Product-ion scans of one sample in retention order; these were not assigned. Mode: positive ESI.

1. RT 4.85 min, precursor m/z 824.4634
strong (>30%): 178.066 304.106 322.118
medium (5-30%): 118.039 146.037 179.069 188.052 220.079 249.136 254.067 272.078 286.095 290.090 323.121 340.129 419.289 431.288 437.298 449.300 450.303 467.311 468.315

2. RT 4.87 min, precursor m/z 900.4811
strong (>30%): 322.118
medium (5-30%): 178.066 188.052 220.080 254.067 272.079 304.107 323.121 382.141 437.300 822.448 840.458 841.462
weak (<5%): 118.039 146.037 286.095 305.110 364.130 419.289 455.311 483.308 823.453

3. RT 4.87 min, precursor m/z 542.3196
strong (>30%): 104.080 483.245
medium (5-30%): 86.067 146.959 184.055 337.264 367.251 382.324 484.247 542.320
weak (<5%): 105.083 188.088 208.153 253.154 268.178 338.269 359.249 368.256 439.217 485.249 539.296 540.297

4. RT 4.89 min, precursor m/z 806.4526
strong (>30%): 178.066 322.118
medium (5-30%): 118.040 146.037 179.070 188.052 249.134 254.067 272.079 286.095 290.090 304.107 323.121 419.289 437.300 449.300 450.304 465.296 467.311 468.314
weak (<5%): 291.093 431.289

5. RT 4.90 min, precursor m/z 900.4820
strong (>30%): 322.119
medium (5-30%): 118.040 178.066 188.052 220.080 254.067 272.079 299.144 304.107 305.110 323.121 382.143 804.439 840.459
weak (<5%): 146.037 179.070 286.095 290.091 437.301 465.297 822.446 841.461

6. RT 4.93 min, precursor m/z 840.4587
strong (>30%): 178.066 322.118 324.133 340.129
medium (5-30%): 118.040 146.037 179.069 180.082 188.052 220.080 228.086 254.068 256.083 272.078 286.095 288.111 290.091 304.107 306.122 323.122 437.300 465.296

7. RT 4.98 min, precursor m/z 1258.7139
strong (>30%): 178.066 304.107 322.118 465.296 483.307 804.437
medium (5-30%): 249.135 286.095 290.091 323.122 419.289 437.300 447.285 449.300 466.299 467.310 484.311 768.415 769.420 786.426 805.440 806.449

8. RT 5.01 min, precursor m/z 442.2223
strong (>30%): 158.075 297.127 442.222
medium (5-30%): 133.077 139.053 144.058 159.078 284.119 285.123 287.141 298.131 299.139 311.143 317.236 425.262 426.194 427.199
weak (<5%): 127.014 175.128 312.147 412.175 428.203

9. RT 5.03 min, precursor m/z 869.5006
strong (>30%): 154.988 263.223 322.118 337.264 866.472
medium (5-30%): 98.957 173.001 178.066 188.052 220.080 245.212 264.227 304.106 323.123 338.267 362.113 417.233 806.446 867.475
weak (<5%): 144.058 254.067 807.452

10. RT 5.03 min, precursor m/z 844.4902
strong (>30%): 322.118 340.129
medium (5-30%): 178.066 188.052 220.080 254.067 272.079 304.106 323.121 341.133 433.305 451.316 452.319
weak (<5%): 118.040 146.037 179.070 196.079 286.095 305.110 324.124 469.327 790.456

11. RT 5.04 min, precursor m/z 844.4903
strong (>30%): 322.118 340.129
medium (5-30%): 118.039 178.066 188.052 220.080 254.067 272.079 304.107 323.122 341.133 433.305 451.316 452.319
weak (<5%): 146.037 179.070 196.078 286.095 290.090 305.110 469.327 790.456

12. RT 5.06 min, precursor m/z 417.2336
strong (>30%): 154.989 299.143
medium (5-30%): 81.040 95.057 98.956 109.075 121.076 133.077 161.110 263.223 284.118 300.146
weak (<5%): 91.026 93.041 107.059 123.092 135.092 137.109 147.093 149.110 175.127 245.211

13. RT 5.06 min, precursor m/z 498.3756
strong (>30%): 236.134 498.376
medium (5-30%): 237.137 480.364
weak (<5%): 144.079 162.091 238.139 337.264 481.367

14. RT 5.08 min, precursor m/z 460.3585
strong (>30%): 236.134 442.224 460.359
medium (5-30%): 144.057 158.074 237.138 287.142 299.144 337.264 412.177 427.198 428.204 442.349 443.226 458.228
weak (<5%): 144.078 194.985 285.125 297.126 413.179 443.353 457.227

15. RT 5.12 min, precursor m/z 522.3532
strong (>30%): 184.054 433.287
medium (5-30%): 86.067 104.080 124.975 185.057 417.292 434.291 467.312 520.357 522.353
weak (<5%): 105.083 258.096 339.281 418.295 425.300 435.292 449.300 468.317 469.328 504.343 505.346

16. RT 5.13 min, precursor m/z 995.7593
strong (>30%): 498.376
medium (5-30%): 299.142 322.118 492.163 499.380 522.353
weak (<5%): 144.058 178.067 188.089 220.080 304.106 382.139 442.224 465.292 474.248 480.364 493.165 500.383 520.360 541.309 806.456 824.461

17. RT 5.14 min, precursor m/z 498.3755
strong (>30%): 236.134 498.375
medium (5-30%): 144.079 237.137 480.364 481.368
weak (<5%): 95.057 162.092 238.139 337.264 436.373

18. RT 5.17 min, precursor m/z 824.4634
strong (>30%): 178.066 286.095 322.118
medium (5-30%): 118.039 146.037 179.070 188.052 249.149 254.067 272.079 290.090 297.210 304.107 315.221 323.121 324.133 325.206 340.130 421.305 439.315 449.301 467.312

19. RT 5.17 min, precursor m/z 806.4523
strong (>30%): 178.066 322.118
medium (5-30%): 118.040 146.037 179.070 188.051 249.149 254.067 272.078 286.095 290.090 304.107 315.222 323.122 324.133 325.206 340.129 421.304 439.315 449.300 467.311 509.284

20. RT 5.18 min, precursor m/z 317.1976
strong (>30%): 287.140 317.198
medium (5-30%): 144.057 147.059 158.073 172.055 257.092 271.110 272.117 284.119 285.127 286.132 287.106 288.146 297.126 299.141 300.116 301.122 302.130 303.137
weak (<5%): 273.121 315.135

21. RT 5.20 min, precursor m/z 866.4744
strong (>30%): 322.118
medium (5-30%): 178.066 188.052 220.080 304.107 323.121 382.142 449.300
weak (<5%): 118.039 146.037 179.070 254.067 272.079 290.090 324.123 325.206 383.145 421.305 431.289 467.312 788.441 806.452

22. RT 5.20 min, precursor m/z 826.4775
strong (>30%): 178.066 322.118
medium (5-30%): 118.039 146.037 179.070 180.082 188.051 228.086 254.067 256.083 272.079 286.095 290.090 304.107 306.122 323.121 324.133 340.129 433.305 449.299 451.315 467.310

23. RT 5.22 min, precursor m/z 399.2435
strong (>30%): 98.956 142.987 199.055
medium (5-30%): 83.058 98.069 101.067 124.975 200.059 212.183 299.148
weak (<5%): 93.040 102.072 105.045 118.039 119.062 127.014 137.036 145.077 147.095 160.056 256.176 300.152

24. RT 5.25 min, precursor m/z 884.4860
strong (>30%): 322.118
medium (5-30%): 178.066 188.052 220.080 304.106 323.121 382.142 433.305 451.316
weak (<5%): 118.039 146.037 179.069 254.067 272.078 286.095 290.090 324.126 383.145 452.318 469.327 772.445 790.456

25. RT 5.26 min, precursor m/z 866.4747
strong (>30%): 322.118
medium (5-30%): 118.040 178.066 188.052 220.080 304.107 323.121 382.142 451.315
weak (<5%): 146.037 254.066 272.078 286.095 290.090 383.147 433.304 449.299 452.319 467.310 469.327 790.454 808.467

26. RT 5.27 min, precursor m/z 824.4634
strong (>30%): 178.066 322.118
medium (5-30%): 118.039 146.037 179.070 188.051 254.067 272.078 286.095 290.090 304.106 323.121 340.129 449.300 451.315 467.312
weak (<5%): 103.012 220.080 291.094 431.289 435.320 450.303

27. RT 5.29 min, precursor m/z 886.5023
strong (>30%): 322.118
medium (5-30%): 178.067 188.052 220.081 304.107 323.122 382.142 433.305 451.316
weak (<5%): 118.040 146.038 179.070 254.067 272.079 290.090 324.124 383.146 452.320 469.328 772.446 790.458 791.462

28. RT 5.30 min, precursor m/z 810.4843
strong (>30%): 322.118 340.130
medium (5-30%): 118.040 178.067 188.052 220.080 254.067 272.079 304.107 323.122 341.133 435.320
weak (<5%): 146.037 179.070 196.079 286.095 290.090 293.214 305.111 311.227 324.125 453.332

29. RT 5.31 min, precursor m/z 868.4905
strong (>30%): 322.118
medium (5-30%): 178.067 188.052 220.080 304.107 323.121 382.142 433.305 451.316 452.320
weak (<5%): 118.040 146.037 179.070 254.067 272.079 286.095 290.090 324.124 383.145 449.300 469.327 790.457

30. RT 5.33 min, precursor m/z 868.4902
strong (>30%): 322.118
medium (5-30%): 178.066 188.052 220.080 304.107 323.122 382.142 433.305 451.316 452.320
weak (<5%): 118.040 146.037 179.070 254.067 272.079 286.095 290.091 324.125 383.145 469.327 790.458 791.462

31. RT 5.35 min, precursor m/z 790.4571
strong (>30%): 178.066 322.118 451.316
medium (5-30%): 118.039 146.037 179.070 188.052 249.134 254.067 272.079 286.095 290.090 304.106 323.121 407.289 433.305 434.308 452.319 469.328 470.330
weak (<5%): 309.211 790.458

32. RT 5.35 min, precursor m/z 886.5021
strong (>30%): 178.066 322.118
medium (5-30%): 118.039 146.037 188.051 220.080 304.107 323.122 382.141 433.303 451.316 452.321 469.327 790.460
weak (<5%): 179.070 254.068 272.079 286.094 290.090 299.144 324.123 791.461

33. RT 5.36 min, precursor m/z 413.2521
strong (>30%): 299.142
medium (5-30%): 250.144 284.117 300.145
weak (<5%): 86.067 95.056 105.043 118.042 118.060 133.077 143.062 145.079 146.046 181.078 184.101 185.115 201.105 285.123 287.139 297.128 298.138 301.151

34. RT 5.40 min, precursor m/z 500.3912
strong (>30%): 236.134 500.391
medium (5-30%): 144.079 237.137 482.380 483.382
weak (<5%): 162.091 238.138 339.280 438.389 498.374

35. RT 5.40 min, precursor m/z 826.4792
strong (>30%): 178.066 322.118 451.316
medium (5-30%): 118.039 146.037 179.070 180.082 188.052 228.086 254.066 256.083 272.079 286.095 288.110 290.090 304.106 306.122 323.121 324.133 433.304 452.319 469.327

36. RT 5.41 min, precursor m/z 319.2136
strong (>30%): 172.055 271.108 272.116 287.141 319.213
medium (5-30%): 107.058 118.039 144.059 172.087 173.058 257.088 259.108 284.118 285.123 286.134 287.102 288.104 288.144 299.138 302.125 317.154 317.205

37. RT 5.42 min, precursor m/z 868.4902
strong (>30%): 322.118
medium (5-30%): 178.066 188.051 220.080 304.106 323.121 382.142 433.304 451.316
weak (<5%): 118.039 146.037 179.069 254.067 272.078 286.095 290.090 309.210 324.124 383.145 434.308 808.467 809.471

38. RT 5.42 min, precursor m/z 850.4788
strong (>30%): 322.118
medium (5-30%): 178.066 188.052 220.080 304.107 323.121 382.141 433.304
weak (<5%): 118.039 146.037 254.066 272.079 290.090 324.124 351.241 383.145 434.308 451.316 523.300 790.456 791.459 848.462

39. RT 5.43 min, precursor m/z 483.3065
strong (>30%): 105.043 107.058 119.060 121.076 131.060 133.077 135.056 145.079 147.094 149.074 157.079 159.095 161.075 161.111 171.096 173.112 185.113 187.129 425.299 447.284 465.294 467.311

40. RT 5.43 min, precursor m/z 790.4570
strong (>30%): 178.066 228.085 306.121 322.117 324.134 451.316
medium (5-30%): 118.039 146.037 180.082 188.052 254.067 256.082 272.078 286.095 288.111 290.089 304.106 323.123 325.139 433.305 452.319 469.324

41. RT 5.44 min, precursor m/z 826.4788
strong (>30%): 178.066 322.117 451.315
medium (5-30%): 118.039 146.037 179.070 184.054 188.052 254.067 272.078 286.095 290.090 299.142 304.107 323.122 324.132 340.129 433.305 452.319 469.328 526.319 527.323

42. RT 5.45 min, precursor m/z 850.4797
strong (>30%): 322.118
medium (5-30%): 178.066 188.052 220.080 304.107 323.121 382.142 433.304 451.315
weak (<5%): 118.039 146.037 179.070 254.067 272.079 286.096 290.091 324.124 383.146 525.316 790.459 791.461 848.463

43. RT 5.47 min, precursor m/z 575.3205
strong (>30%): 107.058 133.077 135.057 137.072 145.079 147.094 149.072 159.094 171.097 173.112 177.071 185.113 187.129 203.089 243.123 383.250 435.282 451.278 453.293 461.265 479.275 497.285

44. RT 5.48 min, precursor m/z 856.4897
strong (>30%): 322.118
medium (5-30%): 178.066 188.052 220.081 272.078 304.106 323.121 382.141 404.126
weak (<5%): 118.040 146.038 179.070 254.067 286.095 290.090 305.111 324.122 383.144 421.304 439.315 796.464 797.471

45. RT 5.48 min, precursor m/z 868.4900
strong (>30%): 322.118
medium (5-30%): 178.066 188.051 220.080 254.066 304.106 323.121 382.141 433.306 451.315 865.441
weak (<5%): 118.039 146.037 272.077 286.095 290.090 309.210 324.127 435.321 453.329 808.468 866.450

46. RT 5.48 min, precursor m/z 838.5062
strong (>30%): 322.118
medium (5-30%): 118.040 178.066 188.051 220.080 254.066 272.078 304.107 323.121 382.141
weak (<5%): 146.037 179.070 201.145 286.095 290.090 305.110 324.125 383.144 439.351 539.295 778.493 779.495

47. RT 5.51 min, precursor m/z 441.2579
strong (>30%): 137.036 175.055
medium (5-30%): 121.076 127.014 133.077 136.052 138.039 145.078 149.037 161.039 163.053 165.034 175.128 176.058 177.070 187.129 283.251 315.221 337.206 340.310 423.247
weak (<5%): 311.189

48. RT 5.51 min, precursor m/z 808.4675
strong (>30%): 178.066 322.118 451.316
medium (5-30%): 118.040 146.037 179.070 180.081 188.051 228.086 254.067 272.078 286.094 290.090 304.106 306.122 309.210 323.121 324.133 433.304 434.308 452.319 469.327

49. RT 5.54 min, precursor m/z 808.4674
strong (>30%): 178.066 322.118 451.315
medium (5-30%): 118.039 146.037 179.069 180.081 188.051 228.085 254.067 256.081 272.077 286.095 290.090 304.106 306.122 309.210 323.120 324.133 433.305 452.318 469.326

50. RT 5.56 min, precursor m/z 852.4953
strong (>30%): 322.118
medium (5-30%): 178.066 188.052 220.080 304.106 323.121 382.142
weak (<5%): 118.039 146.037 179.070 254.067 272.079 286.095 290.090 311.226 324.124 364.130 383.145 435.320 453.332 792.472 793.475

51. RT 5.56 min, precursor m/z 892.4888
strong (>30%): 892.489
medium (5-30%): 404.126
weak (<5%): 178.067 220.081 242.064 260.074 302.088 322.119 323.122 344.100 382.143 405.129 511.336 613.372 614.376 832.468 833.469 889.479 889.570 890.461

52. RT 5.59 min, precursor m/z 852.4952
strong (>30%): 322.118
medium (5-30%): 178.066 188.052 220.081 304.106 323.122 382.142 539.296
weak (<5%): 118.039 146.038 179.070 254.067 272.079 286.095 290.091 324.124 383.144 435.319 453.330 540.300 774.462 792.471

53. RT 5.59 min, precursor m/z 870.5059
strong (>30%): 322.118
medium (5-30%): 178.067 184.055 188.052 220.080 254.067 304.108 323.121 382.140 453.328
weak (<5%): 118.040 146.038 272.077 290.088 324.123 363.243 383.147 435.321 525.313 526.320 539.294 810.487

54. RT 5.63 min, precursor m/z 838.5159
strong (>30%): 322.118
medium (5-30%): 118.039 146.037 178.066 188.052 220.080 254.067 272.079 304.107 323.121 382.142
weak (<5%): 179.070 286.095 290.090 305.110 324.124 383.145 421.340 439.352 778.494 779.497 835.483

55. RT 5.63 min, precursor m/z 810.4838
strong (>30%): 178.066 322.118 324.133
medium (5-30%): 118.039 146.037 179.070 180.082 188.051 228.086 254.067 256.082 272.079 286.095 288.110 290.090 304.106 306.122 311.226 323.121 409.304 435.321 453.332

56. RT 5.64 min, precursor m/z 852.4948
strong (>30%): 178.066 322.118
medium (5-30%): 118.040 188.052 220.081 272.079 304.107 323.120 324.131 382.143 435.320 539.296 540.299 849.452 850.453
weak (<5%): 146.037 179.069 254.067 286.096 290.087 299.140 774.462

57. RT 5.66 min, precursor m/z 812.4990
strong (>30%): 180.082 256.083 306.122 324.134
medium (5-30%): 120.055 178.066 206.064 228.086 246.097 264.109 274.094 288.111 292.105 307.126 311.226 322.118 325.137 435.319 453.331
weak (<5%): 146.037 229.089 257.085

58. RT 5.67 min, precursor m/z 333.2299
strong (>30%): 284.118 299.142 333.229
medium (5-30%): 109.077 133.075 149.072 168.062 270.102 271.108 271.194 283.111 285.122 298.133 300.144 301.156 331.131
weak (<5%): 105.042 144.058 147.096 269.095 316.153 331.186

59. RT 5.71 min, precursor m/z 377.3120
strong (>30%): 157.079 159.095 377.313
medium (5-30%): 69.038 107.058 142.054 149.110 155.063 158.083 160.098 171.096 183.096 197.114 209.114 211.132 237.148 249.149 250.156 251.163 252.171 253.181 375.295

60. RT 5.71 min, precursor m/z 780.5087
strong (>30%): 180.082 228.086 256.083 306.122 324.133
medium (5-30%): 120.055 206.063 229.089 246.097 257.085 264.109 274.095 288.111 289.113 292.105 307.126 325.136 421.341 439.351 777.536 778.542
weak (<5%): 181.086

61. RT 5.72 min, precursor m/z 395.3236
strong (>30%): 157.079 195.099 209.114 211.130 223.132 235.132 249.149 250.156 251.163 375.298
medium (5-30%): 159.095 175.092 181.081 183.098 197.115 207.100 208.107 221.115 234.125 236.137 252.169 376.298

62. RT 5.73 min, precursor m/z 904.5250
strong (>30%): 904.524
medium (5-30%): 404.125
weak (<5%): 344.101 374.249 374.751 405.130 457.228 625.409 626.410 844.502 845.506 846.506 902.509

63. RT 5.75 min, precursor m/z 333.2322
strong (>30%): 149.110 284.119 299.143 331.214
medium (5-30%): 81.038 93.041 95.057 105.042 107.058 109.075 121.076 131.063 135.094 144.057 145.077 147.095 163.128 270.103 271.108 283.113 285.125 300.146

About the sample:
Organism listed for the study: Several mushrooms species
Acquired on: impact HD
Run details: extract: methanol; material: mushroom fruiting body tissue; setting: wild collected, mushroom festival, rural
Study: Mount Pisgah Mushrooms 2019 Samples
